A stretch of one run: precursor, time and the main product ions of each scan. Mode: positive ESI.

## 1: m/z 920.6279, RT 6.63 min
m/z = 132.9965, 226.9510, 339.9482, 428.1706, 433.9461, 628.0436, 652.3299, 677.9818, 691.3382, 724.3303, 789.9822, 791.0138, 848.5222, 877.8420
Abund = 45, 67, 37, 36, 35, 38, 36, 54, 60, 34, 100, 38, 50, 35

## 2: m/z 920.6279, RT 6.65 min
m/z = 162.0581, 226.8761, 373.1581, 483.1954, 498.9013, 579.4537, 604.9813, 677.9831, 789.9988, 809.0070, 845.8431, 848.5071, 849.5227, 861.7800
Abund = 47, 31, 31, 37, 33, 33, 37, 37, 100, 35, 43, 52, 46, 36

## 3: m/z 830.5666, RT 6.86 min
m/z = 190.0874, 194.1195, 226.9496, 345.2384, 532.9535, 638.2986, 670.8013, 688.8247, 692.3596, 709.3615, 748.7703, 759.2336, 767.7504, 786.2370
Abund = 56, 65, 100, 55, 53, 58, 61, 60, 56, 84, 58, 58, 55, 61

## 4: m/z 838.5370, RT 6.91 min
m/z = 265.9739, 270.9850, 349.1786, 424.1902, 430.9091, 438.1969, 586.2610, 620.3150, 621.3381, 714.3021, 732.3516, 763.4007, 764.3969, 834.6304
Abund = 54, 49, 50, 60, 65, 100, 66, 57, 64, 71, 53, 61, 71, 50

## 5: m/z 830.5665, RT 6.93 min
m/z = 189.0873, 354.1490, 377.2246, 422.8513, 452.2148, 470.2210, 471.2290, 537.9584, 586.8251, 623.3752, 625.3939, 708.3544, 715.2214, 755.4434
Abund = 33, 30, 30, 31, 84, 47, 32, 32, 32, 33, 34, 80, 33, 100

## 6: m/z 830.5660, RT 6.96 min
m/z = 157.0541, 226.9534, 288.1520, 452.2166, 470.2249, 488.8814, 584.3217, 692.3560, 708.3543, 709.3632, 710.3577, 744.4915, 755.4276, 772.8149
Abund = 23, 30, 28, 47, 32, 23, 40, 60, 73, 100, 24, 28, 91, 25

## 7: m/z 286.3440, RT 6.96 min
m/z = 111.0786, 113.1328, 141.9556, 143.8863, 209.0769, 251.1279, 268.2962, 284.2444, 284.2929, 284.3304
Abund = 32, 39, 32, 33, 47, 43, 52, 32, 30, 100

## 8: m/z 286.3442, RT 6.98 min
m/z = 97.0911, 173.1285, 211.8076, 213.1273, 220.9334, 236.1374, 243.2288, 247.0828, 248.2446, 254.2118, 264.9252, 268.3024, 284.2880, 284.3307
Abund = 21, 22, 22, 19, 19, 18, 23, 23, 18, 18, 18, 20, 28, 100

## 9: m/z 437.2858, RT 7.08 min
m/z = 158.9601, 183.9055, 305.9083, 350.8888, 350.9735, 368.9041, 371.1634, 399.2295, 402.2649, 415.2022, 419.3196, 435.1986, 435.2317, 435.3033
Abund = 56, 37, 39, 79, 39, 50, 100, 45, 51, 48, 39, 42, 81, 49

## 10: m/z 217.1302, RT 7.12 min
m/z = 106.9709, 176.9666, 178.9967, 184.0697, 197.0104, 206.9299, 214.9814, 215.0855, 215.1244, 215.2149
Abund = 47, 56, 37, 58, 58, 49, 51, 69, 100, 62

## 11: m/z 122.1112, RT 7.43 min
m/z = 102.0117, 103.9563, 106.0641, 107.0727, 108.0772, 120.0845
Abund = 50, 41, 100, 56, 58, 44

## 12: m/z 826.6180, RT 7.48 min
m/z = 281.1277, 334.1503, 344.2007, 366.1828, 388.1688, 389.1745, 406.1794, 461.2452, 493.2803, 515.2649, 516.2678, 517.0610, 630.3287, 631.3323
Abund = 11, 8, 9, 8, 10, 8, 10, 8, 9, 100, 19, 9, 89, 39

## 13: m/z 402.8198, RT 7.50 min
m/z = 100.1105, 127.0205, 154.0671, 182.0646, 210.1698, 243.1720, 253.1402, 281.1266, 339.2234, 339.7183, 346.7409, 366.1850, 368.1865, 393.7662
Abund = 92, 34, 42, 100, 32, 70, 40, 50, 34, 36, 34, 90, 33, 40

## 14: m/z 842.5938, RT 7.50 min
m/z = 158.9636, 197.9709, 213.1603, 257.9861, 293.1777, 333.1996, 336.9257, 531.2371, 575.0128, 646.3007, 647.3088, 711.6970, 771.2931, 840.5123
Abund = 41, 46, 36, 38, 39, 35, 38, 52, 51, 100, 49, 34, 34, 46

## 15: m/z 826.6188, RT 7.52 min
m/z = 321.1287, 334.1530, 366.1855, 388.1644, 406.1731, 493.2765, 515.2648, 516.2668, 517.2726, 533.2725, 630.3281, 631.3265, 632.3300, 633.3182
Abund = 6, 6, 6, 8, 7, 10, 100, 32, 7, 5, 78, 28, 14, 6

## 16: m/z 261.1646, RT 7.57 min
m/z = 128.9468, 153.9585, 155.9773, 176.0270, 201.8818, 201.9893, 232.8993, 258.2896, 259.0751, 259.1183, 259.1539, 259.1774, 259.2246
Abund = 33, 32, 44, 48, 35, 34, 48, 35, 25, 100, 27, 30, 53

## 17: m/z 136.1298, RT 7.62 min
m/z = 106.0641, 107.0730, 108.0802, 120.0769, 121.0883, 121.1134, 133.0826, 134.1199
Abund = 39, 60, 26, 32, 100, 38, 31, 27

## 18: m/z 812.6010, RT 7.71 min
m/z = 226.9460, 228.1602, 247.2083, 264.0421, 293.1873, 324.9833, 473.2573, 528.2771, 544.3127, 616.3147, 617.3184, 618.3096, 677.8835, 810.5577
Abund = 16, 12, 12, 12, 11, 12, 10, 13, 14, 100, 39, 29, 10, 15

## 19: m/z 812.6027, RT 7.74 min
m/z = 222.9259, 226.9480, 297.2222, 301.2280, 346.9032, 388.1604, 501.2503, 519.2670, 616.3121, 617.3146, 673.3166, 694.8833, 766.8712, 810.5789
Abund = 11, 20, 11, 12, 10, 11, 10, 23, 100, 35, 12, 10, 14, 10

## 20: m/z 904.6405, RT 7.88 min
m/z = 226.9523, 259.0765, 270.9773, 299.2110, 430.9212, 466.1741, 482.9500, 487.8250, 593.2739, 594.2797, 708.3445, 709.3464, 877.4680, 901.5309
Abund = 57, 33, 43, 31, 40, 35, 33, 31, 100, 31, 70, 73, 31, 36

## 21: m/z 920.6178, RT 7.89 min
m/z = 105.0707, 226.9520, 243.0648, 299.9411, 410.8260, 451.9868, 473.9622, 522.0298, 546.1061, 566.9426, 609.2572, 677.9778, 764.7510, 789.9847
Abund = 47, 45, 43, 43, 46, 45, 50, 43, 46, 50, 82, 69, 48, 100

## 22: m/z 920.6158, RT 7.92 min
m/z = 286.9447, 362.9300, 442.0203, 454.9527, 482.1586, 512.8502, 610.2520, 611.2558, 677.9821, 719.8720, 724.3096, 789.9848, 918.4950, 920.6171
Abund = 38, 41, 38, 38, 35, 33, 68, 40, 45, 35, 100, 75, 45, 38

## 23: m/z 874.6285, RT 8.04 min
m/z = 66.8889, 135.0036, 197.1396, 226.9517, 301.2113, 326.9191, 333.1403, 563.2632, 594.2745, 643.7065, 678.3290, 679.3286, 842.2667, 872.5241
Abund = 38, 40, 29, 43, 31, 29, 29, 36, 29, 29, 100, 38, 40, 32

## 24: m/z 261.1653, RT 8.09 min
m/z = 129.0500, 137.9629, 161.0724, 181.0781, 221.1082, 242.1471, 259.1119, 259.1532, 259.2833
Abund = 96, 100, 86, 74, 71, 98, 67, 82, 73

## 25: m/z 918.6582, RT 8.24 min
m/z = 226.9503, 265.1556, 278.1021, 431.9630, 470.8313, 509.8765, 523.2629, 559.0723, 677.9840, 720.3320, 752.4586, 789.9832, 839.0374, 859.7695
Abund = 83, 54, 62, 63, 52, 52, 58, 52, 100, 57, 51, 62, 58, 65

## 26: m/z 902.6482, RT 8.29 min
m/z = 220.9337, 226.9552, 228.9554, 294.9339, 354.1487, 448.2292, 566.9042, 575.2828, 591.2758, 634.8921, 764.9263, 787.4703, 789.4635, 821.2919
Abund = 20, 22, 20, 23, 20, 27, 29, 20, 27, 19, 20, 100, 22, 26

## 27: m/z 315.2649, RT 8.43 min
m/z = 171.0150, 199.1202, 206.7936, 242.0082, 257.0756, 275.8880, 295.1942, 313.2112, 313.2572, 315.2639
Abund = 37, 26, 32, 33, 36, 23, 27, 100, 27, 46

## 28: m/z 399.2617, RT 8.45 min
m/z = 129.0595, 169.0948, 185.1171, 199.0977, 202.9005, 269.8649, 271.0855, 271.1544, 307.8640, 330.2851, 381.1809, 384.9234, 397.2377, 399.2567
Abund = 65, 90, 53, 62, 58, 56, 66, 75, 100, 52, 55, 53, 60, 96

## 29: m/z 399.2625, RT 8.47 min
m/z = 156.1345, 174.9799, 199.0695, 209.1177, 213.8954, 226.9698, 231.0832, 265.1360, 283.2650, 357.1398, 361.0311, 364.2140, 397.2316
Abund = 56, 47, 68, 70, 47, 47, 56, 46, 100, 78, 48, 47, 56

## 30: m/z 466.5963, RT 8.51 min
m/z = 265.9659, 266.1671, 283.1785, 354.9318, 374.0232, 395.8484, 397.7390, 399.2107, 425.2360, 463.2771, 463.3040, 463.7802, 464.6894, 464.7795
Abund = 64, 34, 29, 29, 34, 29, 32, 39, 34, 100, 50, 55, 36, 29

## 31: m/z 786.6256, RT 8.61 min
m/z = 128.1052, 156.1001, 157.1044, 158.9619, 213.1595, 226.9506, 243.1701, 294.1825, 362.9312, 431.3083, 459.3034, 460.2996, 515.8967, 544.3564
Abund = 31, 100, 41, 31, 96, 82, 40, 30, 32, 44, 85, 31, 31, 76

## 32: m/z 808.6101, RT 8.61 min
m/z = 213.1555, 260.1662, 266.1442, 419.3346, 453.3239, 469.9154, 479.3528, 501.2985, 535.2231, 544.3547, 566.3556, 637.4011, 693.4424, 694.4457
Abund = 39, 42, 33, 35, 35, 38, 34, 36, 33, 53, 35, 52, 100, 77

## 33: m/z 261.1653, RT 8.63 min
m/z = 100.9968, 165.1639, 179.1446, 215.1279, 258.2712, 259.0781, 259.1107, 259.2799
Abund = 41, 49, 49, 54, 79, 43, 65, 100

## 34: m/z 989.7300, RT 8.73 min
m/z = 158.9640, 175.0322, 270.9833, 353.0183, 355.2464, 430.9176, 457.2213, 473.3119, 539.2742, 540.2725, 566.8799, 662.3929, 796.5096, 930.8250
Abund = 41, 46, 41, 48, 48, 78, 43, 47, 100, 71, 42, 43, 42, 42

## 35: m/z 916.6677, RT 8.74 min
m/z = 135.0035, 158.9680, 226.9487, 288.9229, 300.9891, 301.9011, 321.9335, 441.0747, 447.9170, 634.8664, 694.3364, 789.9808, 801.4930, 876.7001
Abund = 56, 100, 67, 47, 46, 42, 45, 42, 45, 44, 44, 83, 44, 43

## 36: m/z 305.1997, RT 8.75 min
m/z = 113.0615, 121.0978, 132.9882, 149.0231, 239.1590, 249.0290, 263.9770, 289.1870, 303.1525
Abund = 80, 88, 88, 73, 75, 90, 84, 100, 63

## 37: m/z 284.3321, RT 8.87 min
m/z = 95.0845, 111.0833, 219.8726, 241.1814, 247.2397, 268.3036, 269.2366, 282.2644
Abund = 74, 68, 64, 63, 100, 65, 58, 64

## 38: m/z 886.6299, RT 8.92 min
m/z = 226.9510, 235.1412, 403.2892, 532.3488, 561.3260, 590.3305, 622.3634, 662.3582, 678.9279, 715.4116, 771.4510, 772.4540, 773.4601, 841.7567
Abund = 67, 22, 28, 23, 27, 34, 34, 42, 26, 33, 100, 45, 33, 23

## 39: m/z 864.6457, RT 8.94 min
m/z = 128.1049, 156.1011, 157.1035, 182.1172, 213.1590, 226.9534, 229.9554, 243.1660, 389.1513, 401.2058, 509.3161, 537.3148, 538.3148, 622.3605
Abund = 65, 84, 49, 100, 72, 50, 45, 56, 46, 46, 70, 78, 41, 86

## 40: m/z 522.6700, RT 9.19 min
m/z = 117.0926, 134.9840, 184.8938, 226.9496, 244.0872, 253.8734, 320.8502, 326.9236, 335.2218, 385.1772, 403.2468, 454.9528, 459.8126, 462.2779
Abund = 62, 65, 100, 65, 74, 61, 73, 65, 65, 77, 97, 83, 64, 62

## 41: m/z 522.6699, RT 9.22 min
m/z = 126.9488, 208.9288, 270.3155, 448.2509, 455.2418, 456.3208, 456.8480, 459.1603, 491.1531, 491.2943, 501.1611, 505.3213, 509.1171, 520.5778
Abund = 40, 38, 100, 50, 43, 38, 41, 38, 37, 50, 42, 40, 62, 38

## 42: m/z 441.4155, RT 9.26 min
m/z = 141.1042, 149.0218, 171.1460, 199.1715, 222.1609, 226.9526, 330.1805, 333.7261, 357.1514, 371.1651, 382.2928, 397.1168, 399.1893, 439.3371
Abund = 77, 61, 80, 75, 75, 81, 60, 71, 60, 100, 61, 59, 61, 63

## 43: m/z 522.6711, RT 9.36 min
m/z = 285.2860, 288.9205, 293.0548, 299.1357, 320.8643, 380.7185, 388.8645, 436.3741, 455.3050, 456.3246, 469.1827, 486.3006, 500.9868, 520.5889
Abund = 83, 89, 85, 93, 78, 89, 89, 89, 87, 85, 89, 83, 100, 80

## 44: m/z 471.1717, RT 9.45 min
m/z = 116.0510, 128.1436, 172.1163, 173.1166, 208.0742, 268.0239, 286.0357, 309.8399, 333.2063, 380.1984, 416.9872, 441.2634, 469.2914, 469.3822
Abund = 27, 17, 100, 20, 17, 17, 22, 15, 17, 16, 15, 17, 44, 20

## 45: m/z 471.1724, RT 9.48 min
m/z = 116.0516, 117.0586, 128.1414, 129.1463, 172.1147, 173.1148, 174.1219, 243.9286, 268.0207, 270.9801, 286.0358, 287.0383, 469.2921, 469.3810
Abund = 45, 8, 18, 7, 100, 8, 7, 7, 18, 12, 32, 9, 12, 7

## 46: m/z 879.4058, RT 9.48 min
m/z = 116.0518, 172.1150, 173.1195, 286.0351, 471.1049, 472.1083, 473.1025, 474.1062, 475.0993
Abund = 4, 15, 2, 2, 100, 28, 64, 11, 7

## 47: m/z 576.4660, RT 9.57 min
m/z = 135.0000, 155.0992, 178.1220, 188.1076, 217.0856, 379.9149, 424.9110, 515.4110, 565.3976, 565.8907, 573.4364, 574.0368, 574.3640, 574.4133
Abund = 38, 47, 42, 40, 43, 38, 36, 40, 100, 54, 80, 39, 50, 51

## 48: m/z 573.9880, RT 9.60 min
m/z = 133.0006, 134.0952, 149.0969, 158.9665, 226.9522, 352.9141, 362.9237, 402.8027, 428.2562, 440.9536, 508.2991, 530.5267, 570.3084, 571.4299
Abund = 65, 76, 88, 73, 98, 76, 86, 67, 100, 71, 70, 97, 95, 65

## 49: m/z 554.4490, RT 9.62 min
m/z = 166.0893, 188.1022, 210.1133, 259.0992, 325.3204, 417.2355, 437.2677, 477.3158, 488.8880, 543.8770, 551.3565, 552.3566, 552.3913, 552.8982
Abund = 26, 29, 31, 30, 31, 26, 26, 28, 27, 30, 96, 100, 73, 26

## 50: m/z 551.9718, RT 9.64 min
m/z = 158.9666, 210.1209, 320.9282, 362.9163, 377.2149, 483.2816, 518.3309, 529.4977, 543.3849, 543.8798, 544.3718, 544.8733, 548.3578, 550.3516
Abund = 51, 52, 54, 52, 77, 54, 59, 56, 100, 54, 56, 61, 56, 58

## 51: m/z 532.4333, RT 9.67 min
m/z = 132.9891, 166.0842, 174.0999, 210.1208, 265.1525, 308.8911, 358.7697, 521.3644, 521.8740, 529.3280, 529.4125, 529.8793, 530.3763, 530.5245
Abund = 61, 62, 67, 57, 61, 56, 54, 83, 66, 61, 100, 97, 97, 75

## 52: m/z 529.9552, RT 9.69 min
m/z = 158.9613, 188.1019, 199.1288, 226.1493, 238.9102, 363.1584, 393.2155, 438.9290, 521.3596, 521.8927, 522.3690, 527.2815, 527.3926, 528.3456
Abund = 63, 75, 65, 60, 65, 72, 52, 64, 51, 53, 67, 77, 100, 49

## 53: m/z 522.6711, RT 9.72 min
m/z = 226.9455, 236.1345, 242.3018, 243.1482, 270.3162, 318.8203, 362.9226, 383.2097, 387.0248, 387.8512, 457.8329, 509.1593, 519.3363, 519.5023
Abund = 35, 46, 49, 53, 100, 36, 40, 40, 36, 47, 38, 43, 42, 46

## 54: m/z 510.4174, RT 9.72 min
m/z = 149.0260, 226.9455, 232.1246, 243.1451, 276.1569, 373.2105, 471.1066, 498.8581, 499.3516, 507.3378, 507.8040, 507.8618, 508.3258, 508.5811
Abund = 10, 15, 11, 9, 10, 13, 25, 12, 15, 14, 9, 11, 14, 100

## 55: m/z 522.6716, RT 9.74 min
m/z = 90.9709, 150.1260, 167.1419, 173.0859, 177.0551, 210.1230, 239.2267, 270.3100, 271.3142, 311.2869, 388.9728, 455.2946, 519.3300, 519.7699
Abund = 68, 54, 62, 92, 54, 54, 51, 100, 70, 54, 53, 54, 59, 51

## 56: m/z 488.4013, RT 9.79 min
m/z = 125.1299, 210.1156, 320.6816, 351.2084, 477.3411, 477.8281, 478.8465, 485.2906, 485.7958, 486.1252, 486.2909, 486.3437, 486.5143, 486.8698
Abund = 57, 66, 59, 57, 72, 98, 59, 94, 71, 59, 80, 100, 84, 62

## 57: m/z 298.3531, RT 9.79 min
m/z = 158.1920, 181.0705, 219.2189, 240.1204, 256.3038, 283.1742
Abund = 100, 70, 87, 96, 87, 70

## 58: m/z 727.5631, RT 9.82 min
m/z = 226.9498, 271.8976, 419.9362, 424.8997, 430.2458, 447.8985, 459.9296, 474.9389, 545.1171, 592.8128, 695.4497, 724.2031, 725.2584, 725.4835
Abund = 87, 49, 40, 39, 44, 43, 45, 53, 41, 100, 40, 40, 41, 39

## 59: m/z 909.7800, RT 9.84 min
m/z = 135.0015, 223.0737, 226.9525, 226.9839, 236.1736, 477.1783, 498.8949, 542.9905, 566.8772, 634.8550, 671.4837, 732.7495, 770.8408, 772.8373
Abund = 39, 35, 100, 41, 42, 36, 74, 39, 53, 45, 40, 35, 65, 35

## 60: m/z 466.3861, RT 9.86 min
m/z = 127.1429, 178.1125, 188.1064, 226.9501, 303.0766, 329.1831, 358.8692, 367.1337, 384.2219, 455.3332, 456.3301, 463.2746, 463.7785, 464.2895
Abund = 40, 40, 43, 57, 40, 65, 47, 41, 43, 44, 41, 40, 100, 64

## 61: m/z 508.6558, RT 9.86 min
m/z = 157.0820, 158.0236, 172.1170, 226.2499, 232.0875, 254.1383, 256.2620, 258.2783, 288.9252, 342.1401, 350.1996, 451.2432, 471.1006, 492.5456
Abund = 64, 72, 61, 74, 61, 72, 100, 61, 74, 71, 72, 79, 79, 90

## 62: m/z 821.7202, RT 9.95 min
m/z = 226.9510, 277.1410, 329.2333, 371.1002, 386.3957, 414.9531, 422.9111, 481.8904, 555.0162, 619.8721, 627.7742, 708.8424, 751.5194, 819.8211
Abund = 100, 35, 28, 30, 28, 32, 31, 30, 30, 34, 28, 32, 38, 31

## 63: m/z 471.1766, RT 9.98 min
m/z = 116.0539, 172.1148, 265.9515, 268.0191, 270.0216, 286.0328, 335.3049, 359.0107, 373.1997, 385.1488, 395.1552, 424.4018, 469.2882, 469.3834
Abund = 60, 87, 54, 35, 56, 36, 38, 43, 41, 46, 38, 39, 100, 63

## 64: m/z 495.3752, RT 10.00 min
m/z = 159.9623, 226.9501, 294.9380, 333.2097, 354.1188, 359.1450, 385.2037, 425.1402, 447.3356, 458.4938, 478.5237, 485.2642, 490.1683, 493.2362
Abund = 10, 100, 16, 13, 9, 11, 10, 9, 9, 9, 9, 10, 10, 20

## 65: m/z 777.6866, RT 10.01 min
m/z = 158.9637, 226.9556, 232.9725, 240.9020, 252.8789, 305.1746, 309.1607, 352.1557, 430.9140, 435.2266, 505.8696, 690.5892, 715.2514, 775.5050
Abund = 58, 100, 43, 38, 37, 72, 33, 34, 55, 37, 33, 34, 35, 38

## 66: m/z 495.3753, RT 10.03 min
m/z = 129.9940, 158.9634, 226.9512, 227.9579, 276.1479, 294.9409, 330.7368, 362.9227, 414.2641, 423.3283, 455.1190, 492.8986, 493.2244, 493.3127
Abund = 22, 39, 100, 31, 21, 45, 21, 44, 32, 22, 31, 27, 31, 31

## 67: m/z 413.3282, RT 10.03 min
m/z = 109.0977, 110.1018, 130.0508, 214.2632, 273.0287, 283.2712, 296.9197, 297.2798, 301.1389, 338.3322, 349.1745, 371.1640, 393.3811, 410.4679
Abund = 43, 42, 59, 59, 44, 44, 46, 43, 100, 57, 50, 47, 42, 46

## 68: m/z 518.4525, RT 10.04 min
m/z = 175.9591, 227.9549, 270.3123, 305.1248, 362.1996, 386.8845, 403.3054, 414.2560, 430.9116, 441.3289, 453.1514, 473.3181, 474.1377, 507.4995
Abund = 57, 100, 67, 57, 55, 54, 61, 53, 57, 54, 58, 86, 54, 58

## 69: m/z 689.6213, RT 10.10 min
m/z = 158.9674, 227.1928, 257.1689, 270.9830, 288.9207, 299.1736, 373.0234, 596.9043, 621.4144, 634.4782, 669.0595, 685.3497, 686.9476, 687.9410
Abund = 67, 75, 80, 85, 80, 100, 79, 80, 80, 92, 74, 70, 70, 70

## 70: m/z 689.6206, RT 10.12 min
m/z = 147.9995, 162.0204, 216.9227, 226.9492, 271.0802, 441.3054, 484.8799, 498.9356, 533.2269, 686.4469, 687.3737, 687.4600, 687.5198, 687.5824
Abund = 50, 42, 44, 100, 42, 42, 54, 44, 47, 83, 68, 43, 42, 46

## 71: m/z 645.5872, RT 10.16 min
m/z = 120.9862, 158.9635, 172.1169, 216.9287, 226.9498, 300.8875, 330.2499, 371.1552, 441.2054, 473.1225, 515.8873, 530.2494, 569.5410, 643.4229
Abund = 63, 76, 58, 58, 55, 56, 59, 100, 65, 73, 56, 59, 58, 58

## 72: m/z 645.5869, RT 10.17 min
m/z = 173.0789, 217.9909, 226.9512, 294.9371, 306.8918, 320.8644, 336.9223, 453.8756, 461.2519, 473.0994, 509.9207, 515.8917, 620.0577, 643.5084
Abund = 37, 42, 100, 38, 40, 56, 39, 38, 42, 43, 45, 37, 43, 42

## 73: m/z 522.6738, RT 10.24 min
m/z = 130.1627, 141.9956, 171.0562, 262.1075, 270.3159, 377.2295, 388.8414, 408.2016, 451.1587, 453.2533, 455.0597, 507.7758, 519.3466, 520.5822
Abund = 88, 71, 85, 87, 79, 88, 66, 78, 63, 71, 100, 66, 88, 99

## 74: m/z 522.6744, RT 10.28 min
m/z = 122.0964, 179.9096, 184.8883, 265.9616, 268.3032, 270.3165, 298.3426, 302.2148, 320.8600, 389.8670, 488.3266, 520.2722, 520.3039, 520.5769
Abund = 69, 94, 100, 70, 66, 91, 66, 74, 60, 67, 66, 81, 61, 74

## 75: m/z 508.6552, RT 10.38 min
m/z = 215.0959, 254.2846, 255.2986, 282.3215, 285.2915, 357.1460, 371.1581, 439.1516, 441.3122, 471.1075, 471.3339, 492.5454, 493.5480, 506.3402
Abund = 74, 91, 51, 67, 51, 59, 93, 52, 85, 51, 54, 92, 53, 100

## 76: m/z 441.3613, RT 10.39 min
m/z = 173.0874, 210.1143, 226.9517, 244.1576, 249.1074, 269.1422, 270.1486, 371.1541, 373.1682, 408.2791, 438.2904, 439.2425, 439.2780, 439.4994
Abund = 40, 41, 100, 50, 55, 49, 61, 68, 48, 40, 46, 81, 54, 57

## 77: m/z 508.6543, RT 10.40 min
m/z = 116.0501, 155.0689, 158.9735, 240.2742, 240.9069, 254.2819, 282.3196, 302.9944, 439.1448, 441.2954, 471.0981, 492.5383, 505.3120, 506.3210
Abund = 36, 56, 51, 36, 41, 100, 50, 41, 58, 77, 52, 65, 67, 39

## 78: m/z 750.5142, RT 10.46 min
m/z = 189.0884, 226.9545, 545.9179, 631.4357, 680.9764, 684.4286, 693.3421, 695.3500, 709.3799, 710.3812, 711.3796, 711.4741, 712.3813, 713.3877
Abund = 2, 4, 2, 4, 2, 3, 3, 4, 100, 42, 70, 3, 20, 5

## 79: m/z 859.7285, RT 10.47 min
m/z = 158.9626, 226.9538, 235.1299, 294.9340, 368.9717, 428.2969, 439.2374, 441.2979, 441.4922, 442.2988, 442.8772, 468.3544, 667.8461, 691.6890
Abund = 8, 20, 8, 8, 11, 8, 7, 100, 10, 59, 9, 8, 11, 8

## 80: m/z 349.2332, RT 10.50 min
m/z = 142.0795, 142.9370, 148.9001, 159.0718, 189.0065, 204.0191, 306.9253, 307.2635, 309.2184, 318.6649, 347.1311, 347.1685, 347.2172
Abund = 62, 66, 62, 57, 55, 74, 66, 57, 100, 85, 78, 42, 46

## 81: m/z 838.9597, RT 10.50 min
m/z = 226.9513, 270.9840, 294.9377, 294.9684, 336.9320, 362.9268, 430.9106, 498.9050, 566.8916, 567.9031, 634.8834, 702.8606, 835.3656, 836.1882
Abund = 100, 8, 12, 9, 9, 26, 16, 11, 15, 8, 12, 14, 12, 9

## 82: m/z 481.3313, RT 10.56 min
m/z = 128.9584, 137.1282, 171.0066, 348.1860, 349.9891, 353.1829, 411.7328, 441.2164, 441.2978, 442.3014, 443.3067, 445.8344, 478.1676, 478.7920
Abund = 2, 2, 2, 2, 2, 2, 2, 2, 100, 25, 5, 2, 2, 2

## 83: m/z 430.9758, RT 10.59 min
m/z = 116.0524, 149.0213, 158.9616, 178.0018, 226.9510, 259.0796, 294.9406, 311.2951, 331.1745, 361.1929, 362.9180, 415.2651, 428.2834, 429.3265
Abund = 6, 6, 13, 5, 100, 5, 9, 6, 6, 6, 9, 7, 9, 11

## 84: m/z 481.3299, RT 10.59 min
m/z = 195.1364, 249.1800, 334.3069, 342.0681, 344.2318, 413.9038, 441.0449, 441.2973, 442.0721, 442.2992, 443.3008, 478.7899, 479.2341, 479.2812
Abund = 3, 3, 2, 2, 3, 3, 3, 100, 3, 23, 4, 3, 2, 3

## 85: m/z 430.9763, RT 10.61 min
m/z = 90.9785, 141.1651, 158.9648, 226.9491, 226.9996, 259.0794, 294.9431, 301.1306, 311.2943, 313.2985, 362.9276, 428.3006, 429.2235, 429.3177
Abund = 7, 7, 15, 100, 8, 7, 7, 7, 7, 9, 12, 7, 7, 24

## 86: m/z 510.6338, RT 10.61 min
m/z = 166.0863, 254.2879, 282.3150, 441.2957, 442.3002, 443.3021, 471.0999, 472.1085, 473.1048, 492.5479, 507.3229, 507.8104, 508.3371, 508.5822
Abund = 11, 11, 13, 100, 28, 14, 19, 13, 15, 11, 11, 17, 13, 79

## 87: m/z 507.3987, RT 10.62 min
m/z = 172.1177, 226.9507, 251.2068, 371.1581, 371.3411, 373.2185, 392.3199, 400.9429, 437.2377, 438.2390, 441.2952, 442.3057, 443.3028, 492.5509
Abund = 8, 9, 11, 12, 9, 9, 12, 10, 12, 12, 100, 40, 18, 12

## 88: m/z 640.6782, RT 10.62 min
m/z = 226.9482, 283.2633, 311.2943, 312.8690, 371.1647, 553.3440, 576.3834, 607.4755, 608.3586, 611.9319, 637.6447, 638.5545, 638.6064, 638.6833
Abund = 52, 100, 39, 41, 35, 36, 34, 32, 33, 41, 34, 40, 41, 41

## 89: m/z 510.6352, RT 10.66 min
m/z = 175.0197, 200.8649, 254.2813, 297.3341, 305.9947, 441.2961, 442.3004, 443.3021, 473.0975, 492.5499, 500.5222, 507.3358, 507.8034, 508.5815
Abund = 7, 8, 21, 8, 8, 56, 18, 8, 8, 11, 8, 11, 9, 100

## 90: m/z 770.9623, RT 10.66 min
m/z = 226.9487, 242.9344, 265.9581, 294.9363, 351.2264, 362.9267, 364.9311, 430.9102, 441.2938, 442.2936, 498.9013, 566.8928, 634.8839, 767.5185
Abund = 100, 12, 11, 11, 10, 51, 10, 32, 14, 15, 17, 22, 21, 14

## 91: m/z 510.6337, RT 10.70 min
m/z = 116.0525, 122.0948, 150.1311, 226.9500, 254.2851, 282.3174, 306.9022, 308.8978, 441.2947, 441.3918, 442.2993, 507.3259, 508.3330, 508.5797
Abund = 8, 8, 8, 10, 21, 11, 8, 7, 65, 9, 34, 12, 8, 100

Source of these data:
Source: Cyanobacteria
Mass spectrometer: maXis
Preparation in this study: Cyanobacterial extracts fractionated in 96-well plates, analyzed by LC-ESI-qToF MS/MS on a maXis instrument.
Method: LC-ESI-qToF MS/MS, maXis
Dataset: Cyanobacteria
